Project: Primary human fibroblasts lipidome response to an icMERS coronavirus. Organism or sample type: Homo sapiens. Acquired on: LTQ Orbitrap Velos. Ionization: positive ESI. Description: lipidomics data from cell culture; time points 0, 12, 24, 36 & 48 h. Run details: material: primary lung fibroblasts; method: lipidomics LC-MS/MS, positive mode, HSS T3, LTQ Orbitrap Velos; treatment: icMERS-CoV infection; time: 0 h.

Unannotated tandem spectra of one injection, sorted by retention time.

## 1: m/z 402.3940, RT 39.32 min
115.004,100 385.384,50 366.374,16 97.060,16 316.960,15 151.150,11 297.358,11 99.104,11 339.192,9 192.180,9

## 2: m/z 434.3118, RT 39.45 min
311.125,100 416.395,46 323.048,25 417.454,24 322.255,14 379.434,13 105.095,13 235.186,13 415.778,12 320.959,10

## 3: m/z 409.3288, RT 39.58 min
391.403,100 151.094,14 373.436,14 392.424,13 349.365,9 293.295,7 353.301,7 363.341,7 122.969,7 267.324,6

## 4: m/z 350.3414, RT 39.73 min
332.250,100 333.331,31 262.221,29 195.057,25 135.085,20 86.045,18 293.041,17 235.811,16 307.283,16 266.256,16

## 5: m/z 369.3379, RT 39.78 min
341.311,100 324.326,94 313.299,68 351.225,50 281.027,24 295.311,22 97.080,21 109.089,15 123.095,14 323.401,13

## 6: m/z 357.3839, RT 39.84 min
339.344,100 312.328,28 128.952,28 352.991,19 125.075,17 277.969,17 274.924,17 329.837,16 250.072,16

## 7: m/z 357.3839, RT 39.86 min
312.384,100 340.304,10 213.239,7 297.924,7 179.231,5 341.344,5 302.288,4 203.155,4 283.192,4

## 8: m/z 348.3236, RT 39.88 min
340.320,100 264.060,50 312.056,46 236.232,43 331.344,38 151.059,36 320.300,35 245.194,32 292.185,31 193.058,27

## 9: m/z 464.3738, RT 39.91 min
419.273,100 446.491,14 447.243,12

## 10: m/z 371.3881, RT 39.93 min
355.167,100 283.247,52 241.200,49 128.980,42 268.260,38 147.083,32 313.304,17 329.118,16 287.228,16 245.261,15

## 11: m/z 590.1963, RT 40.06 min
573.532,100 572.582,56 571.655,23 505.473,13 530.432,13 504.868,10 529.436,7 555.299,7 540.395,7 532.805,7

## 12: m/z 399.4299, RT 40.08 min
299.212,100 255.126,48 381.443,25 231.205,22 199.066,19 399.427,14 273.283,13 382.462,10 353.421,9 129.082,9

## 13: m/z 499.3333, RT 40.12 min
443.271,100 499.333,16 387.208,14

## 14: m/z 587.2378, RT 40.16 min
570.338,100 569.566,69 211.176,26 342.031,13 502.881,6 542.696,6 213.246,5 502.062,5 443.097,5 512.717,4

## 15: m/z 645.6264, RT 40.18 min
334.393,100 627.615,17 628.629,7 587.540,5

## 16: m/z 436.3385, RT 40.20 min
391.277,100 324.279,42 418.491,10 419.426,7 325.384,6

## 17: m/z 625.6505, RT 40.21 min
313.329,100 314.332,62 312.325,49 264.153,4 326.743,4 439.198,4

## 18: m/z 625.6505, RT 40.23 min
313.333,100 312.347,49 314.335,46

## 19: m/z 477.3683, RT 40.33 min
459.440,100 460.476,24 421.491,11 432.501,10 419.665,10 446.410,9 431.428,8 468.990,7 420.845,7 441.168,6

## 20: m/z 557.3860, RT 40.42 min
539.401,100 540.477,58 499.513,23 501.453,22 549.395,17 497.405,13 416.784,12 512.764,9 383.252,9 515.487,9

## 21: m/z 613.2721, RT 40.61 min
595.571,100 596.346,75 594.865,53 356.206,50 553.510,50 357.133,49 358.180,41 513.496,40 355.240,34 449.522,29

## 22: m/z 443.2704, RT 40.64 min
387.320,100 425.520,13 388.278,11 331.218,5 317.366,4 312.363,4

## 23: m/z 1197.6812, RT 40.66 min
1179.748,100 884.677,47 336.069,14

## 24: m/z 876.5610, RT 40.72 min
689.743,100 789.588,98 858.881,85 867.906,75 756.618,69 692.956,66 832.400,57 790.666,55 761.733,50 840.632,49

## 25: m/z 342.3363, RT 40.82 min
298.310,100 282.315,80 92.117,50 158.887,47 171.166,45 208.907,39 115.041,36

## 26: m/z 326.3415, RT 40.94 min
326.345,100 308.254,51 250.965,45 266.321,26 290.298,17 309.204,7 256.254,7 280.350,4 268.217,4 227.165,4

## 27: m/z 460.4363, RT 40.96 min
130.958,100 443.378,46 113.060,23 404.473,20 374.780,17 402.358,12 400.333,10 386.025,10 451.666,8 403.485,8

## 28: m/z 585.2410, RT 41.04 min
568.349,100 567.569,63 211.198,34 566.846,24 527.297,13 509.551,12 340.110,11 419.289,11 311.257,9 540.931,8

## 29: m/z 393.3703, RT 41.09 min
375.372,100 376.367,67 148.965,20 151.164,15 280.219,14 281.318,14 291.358,13 150.037,12 333.202,10 277.310,9

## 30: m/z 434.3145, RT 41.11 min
416.405,100 322.966,57 417.462,53 294.290,39 311.346,31 293.243,27 141.170,26 127.035,24 376.353,23 290.161,21

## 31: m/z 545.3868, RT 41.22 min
527.548,100 500.505,81 528.466,40 489.511,36 282.753,21 485.549,21 487.687,20 526.837,19 361.382,17 471.463,16

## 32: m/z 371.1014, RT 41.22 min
285.010,100 266.999,34 355.070,16 342.373,15 281.051,11 299.061,8 352.359,7 149.045,7 343.375,5 268.977,4

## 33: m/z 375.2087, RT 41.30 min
319.156,100 359.127,16 320.142,10 357.263,9

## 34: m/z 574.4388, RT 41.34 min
556.566,100 557.527,76 461.528,61 487.325,46 555.536,42 265.281,41 489.419,40 515.363,37 314.294,36 511.100,33

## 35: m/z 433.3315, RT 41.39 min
293.113,100 307.161,61 127.008,54 141.044,54 289.096,54 415.393,52 275.115,43 85.038,38 377.222,37 322.845,31

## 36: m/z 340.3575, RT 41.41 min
268.267,100 284.321,79 267.285,37 322.393,24 280.316,16 323.370,12 123.089,10 266.288,7 249.296,7 97.125,4

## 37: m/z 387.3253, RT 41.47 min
201.074,100 173.192,17 369.393,16 243.255,12 219.104,10 217.226,8 202.073,6

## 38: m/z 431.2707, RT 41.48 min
375.208,100 319.146,15 431.270,14 98.984,12 208.953,5

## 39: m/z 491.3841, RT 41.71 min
473.508,100 433.491,33 431.475,27 378.220,11 456.459,7 435.409,6 249.208,6 448.383,5 109.116,5 445.489,5

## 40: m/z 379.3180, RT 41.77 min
379.323,100 109.101,11 123.117,10 137.133,9 97.101,9 95.085,7 151.148,6 165.163,5 291.269,4 148.922,4

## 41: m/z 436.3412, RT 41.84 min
391.356,100 419.507,24 418.491,22

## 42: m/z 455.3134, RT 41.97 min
437.350,100 438.452,47 315.250,37 216.183,27 397.355,20 329.258,19 245.239,18 413.398,15 395.328,11 371.212,11

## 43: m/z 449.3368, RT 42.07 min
431.426,100 393.266,28 432.384,14 391.419,12 389.272,9 433.263,8 277.071,7 407.500,6 151.100,6 179.076,5

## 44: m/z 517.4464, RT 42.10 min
517.446,100 405.321,53 363.323,36 251.198,16 502.422,9 445.401,6 333.276,3 140.107,3

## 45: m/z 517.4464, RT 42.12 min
405.336,100 363.307,17 502.458,10

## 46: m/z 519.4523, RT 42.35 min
407.380,100 406.385,68 501.533,14 365.374,11 504.561,10 364.342,10 405.391,9 463.420,5 363.382,4

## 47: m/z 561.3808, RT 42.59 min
543.323,100 503.174,40 544.557,31 501.368,26 516.541,23 543.953,22 515.547,18 505.465,17 431.479,16 475.889,16

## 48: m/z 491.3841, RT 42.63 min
431.435,100 433.508,90 474.493,71 435.281,57 455.386,54 181.103,40 179.091,36 361.277,35 448.095,32 481.839,29

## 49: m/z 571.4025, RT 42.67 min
553.569,100 554.499,66 563.213,47 513.375,34 526.809,29 511.460,27 527.856,21 487.005,19 489.366,16 515.679,15

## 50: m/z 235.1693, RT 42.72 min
118.084,100 217.177,20 179.191,14 193.163,13 175.195,5

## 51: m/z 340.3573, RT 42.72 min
340.357,100 128.953,2 95.085,1 298.316,1

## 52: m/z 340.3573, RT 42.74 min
322.356,100 323.347,48 298.301,26 332.277,22 256.228,17 305.366,16 253.290,15 283.032,14 242.215,13 109.063,13

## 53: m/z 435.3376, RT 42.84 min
417.395,100 290.297,24 291.253,24 142.135,19 141.122,19 323.137,18 127.129,16 277.252,16 128.064,16 375.291,15

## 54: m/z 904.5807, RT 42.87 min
286.972,100 645.596,35 904.582,35 819.555,26 743.305,21 599.443,20 846.006,16 860.469,16 886.797,14 868.183,14

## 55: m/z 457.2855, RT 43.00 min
401.223,100 457.283,79 345.161,32

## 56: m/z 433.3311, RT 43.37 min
289.055,100 275.063,93 140.984,76 127.032,67 85.034,40 307.151,25 293.113,24 99.040,16 148.909,8 415.360,7

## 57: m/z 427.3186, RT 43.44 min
269.159,100 217.092,80 409.382,50 315.288,37 307.340,36 287.262,32 129.007,26 410.350,23 185.163,19 383.248,14

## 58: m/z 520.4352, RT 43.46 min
503.423,100 502.511,52 462.468,11 435.235,9 512.075,8 460.488,8 473.809,7 476.943,6 436.282,4

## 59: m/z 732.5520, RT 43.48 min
183.998,100 547.545,22 715.672,22 714.517,8

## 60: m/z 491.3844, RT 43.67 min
473.485,100 446.460,17 474.393,11 431.519,10 433.423,10 264.320,9 375.454,7 445.498,7 270.294,6 407.049,6

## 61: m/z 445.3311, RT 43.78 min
429.110,100 307.214,54 427.461,33 289.051,23 139.153,22 141.055,18 287.118,15 305.184,14 437.054,10 428.364,8

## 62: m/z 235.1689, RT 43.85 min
118.050,100 193.085,13 179.166,12 207.111,8 189.215,5 132.120,4

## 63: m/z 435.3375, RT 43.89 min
417.464,100 377.424,34 128.059,30 276.254,26 322.879,25 418.457,23 277.208,23 290.205,21 127.120,21 141.096,19

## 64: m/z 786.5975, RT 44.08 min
183.970,100 601.597,34 701.475,13 768.659,10 728.814,7

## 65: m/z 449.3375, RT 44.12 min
431.414,100 432.425,15 407.294,9 393.318,7 404.363,7 263.189,6 421.478,5 193.146,5 323.363,5 191.150,5

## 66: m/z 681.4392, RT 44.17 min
663.600,100 623.650,91 664.415,71 621.697,68 618.636,57 603.729,54 629.090,52 558.504,51 495.543,51 553.341,49

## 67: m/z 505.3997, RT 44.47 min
487.539,100 445.293,20 417.411,20 447.484,20 488.540,16 405.396,15 497.189,15 431.507,14 459.419,10 449.393,9

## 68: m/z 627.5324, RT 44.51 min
341.367,100 340.350,98 345.319,84 609.520,61 610.471,28 289.320,16 163.162,16 343.329,14 247.176,13 583.750,13

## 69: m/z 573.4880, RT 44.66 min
341.328,100 555.604,44 475.360,35 556.599,25 342.392,24 517.395,24 513.184,19 419.390,18 567.402,17 159.123,16

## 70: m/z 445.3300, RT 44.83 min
429.165,100 139.094,85 307.229,80 189.107,45 289.130,43 141.078,36 287.184,32 428.522,17 305.281,15 403.494,9

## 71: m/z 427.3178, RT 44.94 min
269.208,100 409.407,82 315.307,28 217.141,27 185.175,26 287.220,25 129.016,13 371.355,13 410.438,13 203.241,11

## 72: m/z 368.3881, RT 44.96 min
350.328,100 284.281,76 270.289,48 351.397,27 268.325,15 310.200,13 309.281,10 338.365,10 327.025,7 295.164,5

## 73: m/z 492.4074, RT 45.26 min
448.410,100 475.527,20 437.236,15 447.497,11 476.532,4

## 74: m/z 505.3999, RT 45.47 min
487.521,100 497.112,21 445.534,19 488.801,18 431.488,18 447.441,11 449.430,10 448.506,7 443.510,6 305.303,6

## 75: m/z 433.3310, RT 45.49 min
275.102,100 289.122,97 141.067,59 127.065,46 148.954,43 85.039,32 293.207,24 307.223,24 415.456,18 99.075,13

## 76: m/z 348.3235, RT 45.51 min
330.217,100 182.074,33 340.173,31 285.074,29 195.004,24 158.935,21 244.935,19 238.275,19 290.806,18 165.172,17

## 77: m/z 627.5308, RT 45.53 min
340.321,100 341.310,69 339.272,61 345.275,18 265.230,13 609.476,11 271.195,10 270.219,8 289.317,8 314.391,8

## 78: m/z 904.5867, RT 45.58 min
287.077,100 887.801,55 625.668,33 819.776,24 456.464,21 844.574,15 818.638,14 486.393,12 641.458,10 309.162,10

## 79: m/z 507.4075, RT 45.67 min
489.598,100 448.532,16 241.038,12 490.529,12 451.299,8 449.493,7 475.463,5 212.975,5 243.123,5

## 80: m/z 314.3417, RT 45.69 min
297.354,100 269.332,19 254.306,16 255.226,13 258.267,10 272.277,9 187.154,8 203.176,8 114.949,6

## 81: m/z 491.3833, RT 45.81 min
473.502,100 431.367,18 474.410,15 483.242,13 407.145,6 446.528,6 449.475,6 375.662,6 463.317,5 239.208,4

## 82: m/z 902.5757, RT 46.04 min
470.455,100 469.470,78 456.461,61 455.499,52 817.312,37 785.518,32 843.727,30 625.703,30 717.811,26 755.499,19

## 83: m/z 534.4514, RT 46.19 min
516.591,100 517.506,36 526.000,7 474.504,7 504.798,6 464.692,5 489.454,5 446.653,5 515.780,4 439.313,4

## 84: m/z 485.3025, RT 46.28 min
467.530,100 466.528,34 468.449,33 427.365,19 425.413,17 450.532,17 409.299,16 359.269,13 429.401,12 245.141,12

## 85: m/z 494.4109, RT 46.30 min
449.425,100 448.459,21 476.465,17 439.253,7 477.539,6

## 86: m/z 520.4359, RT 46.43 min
503.412,100 502.528,84 264.229,58 447.525,28 464.860,15 512.361,12 460.413,8 461.287,7 484.581,7 478.531,7

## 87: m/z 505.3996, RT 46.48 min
487.410,100 445.422,53 488.507,21 463.469,21 447.441,14 469.732,13 449.313,13 366.343,10 303.361,8 155.070,8

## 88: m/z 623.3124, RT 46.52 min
606.166,100 267.253,44 321.991,30 604.648,7

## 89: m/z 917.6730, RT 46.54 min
470.335,100 469.361,53 471.339,52

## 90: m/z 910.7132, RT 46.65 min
650.625,100 283.018,63 826.646,52 651.593,42 649.815,32 628.702,25 825.573,17 850.813,13 892.910,11 285.029,11

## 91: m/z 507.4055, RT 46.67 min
489.497,100 490.465,24 447.539,17 488.570,9 471.527,8 271.109,7 451.399,6 132.076,6 433.518,5 449.456,5

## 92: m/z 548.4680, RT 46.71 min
493.340,100 530.709,64 531.655,29 539.888,19 489.503,18 463.044,8 513.562,8 436.369,8 529.726,7 518.467,6

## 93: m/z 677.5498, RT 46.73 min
184.073,100 185.077,29 186.078,12

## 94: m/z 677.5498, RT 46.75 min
184.015,100 184.965,33 659.595,21 185.976,17

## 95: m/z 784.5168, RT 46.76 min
184.073,100 599.502,39 313.274,18 207.998,15 640.457,5

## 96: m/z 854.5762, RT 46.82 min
767.580,100 795.634,19 769.864,15 768.628,13 184.038,8 836.741,8 837.803,7 670.038,6 550.316,5 775.206,4

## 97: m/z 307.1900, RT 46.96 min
148.986,100 166.960,37 289.261,32 141.042,26 85.014,20 71.077,8 99.112,8

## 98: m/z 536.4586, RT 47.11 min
281.051,100 299.062,89 415.036,83 149.045,54 104.107,29 359.027,13 221.084,13 503.107,12 341.019,12 147.066,10

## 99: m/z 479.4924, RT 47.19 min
140.061,100 462.428,63 461.487,40 434.422,17 423.221,14 433.409,4

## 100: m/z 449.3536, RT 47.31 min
291.131,100 290.172,85 141.042,76 142.059,57 289.105,50 85.050,23 99.031,18 431.436,18 309.192,17 308.173,14

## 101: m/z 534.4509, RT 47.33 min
516.566,100 517.495,50 498.585,20 479.356,15 447.494,14 525.765,12 461.340,11 475.688,10 474.138,10 449.304,9

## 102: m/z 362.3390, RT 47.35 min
344.416,100 345.396,31 150.962,30 303.192,20 320.244,18 250.169,18 231.170,16 193.092,15 306.259,14 302.161,13

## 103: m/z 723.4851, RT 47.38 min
625.654,100 706.582,82 665.540,77 184.044,74 705.624,73 664.595,71 599.621,70 538.540,49 704.937,40 663.559,35

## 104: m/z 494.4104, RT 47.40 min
449.427,100 448.343,21 476.529,13

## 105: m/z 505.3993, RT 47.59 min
445.547,100 460.539,48 496.818,45 475.827,41 379.395,38 459.689,38 497.465,32 431.522,31 207.144,29 477.040,29

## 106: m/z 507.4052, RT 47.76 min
489.474,100 462.439,41 447.524,31 490.492,21 461.535,15 225.023,13 449.451,12 132.094,7 271.210,6 434.303,6

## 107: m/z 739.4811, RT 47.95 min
680.646,100 721.553,12 679.899,12 503.207,12 615.835,12 676.557,9 663.758,9 681.579,8 598.707,8 722.807,7

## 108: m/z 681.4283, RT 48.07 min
481.213,100 513.240,80 537.276,71 457.178,29 535.298,27 591.360,26 425.151,21 569.302,16 647.422,16 439.205,15

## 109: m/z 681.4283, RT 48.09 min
625.454,100 569.376,17 647.499,13

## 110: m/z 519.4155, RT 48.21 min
501.611,100 463.431,25 502.508,14 510.990,8 461.531,7 407.285,6 491.569,6 265.270,6 426.863,5 503.181,5

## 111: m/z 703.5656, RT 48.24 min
184.018,100 185.027,24 685.663,16 186.059,11

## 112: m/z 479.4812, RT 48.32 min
151.097,100 193.151,94 109.045,77 125.070,70 123.158,68 137.086,63 111.046,57 179.143,49 140.089,35 139.144,33

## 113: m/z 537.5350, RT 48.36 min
520.235,100 519.514,83 521.244,32 504.185,23 505.211,14 253.283,13 477.492,10 280.989,9 509.495,8 479.419,8

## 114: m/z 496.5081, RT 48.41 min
479.548,100 478.442,33 488.229,6 436.374,6 438.523,5

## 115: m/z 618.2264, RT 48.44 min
599.608,100 600.613,91 601.699,14 571.252,14 559.479,14 583.421,13 557.506,12 380.166,12 555.400,11 573.564,10

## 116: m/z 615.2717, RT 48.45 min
598.315,100 239.222,28 597.679,28 342.038,14 241.219,11 596.829,9 240.197,9 340.098,6 341.044,5

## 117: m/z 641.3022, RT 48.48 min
585.678,100 623.729,93 517.618,68 624.688,66 596.474,57 622.811,50 353.412,47 355.365,29 581.898,21 538.548,17

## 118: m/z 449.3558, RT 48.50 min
291.154,100 290.159,91 141.034,71 142.053,50 431.478,44 289.165,42 85.024,22 99.137,21 430.200,18 309.225,15
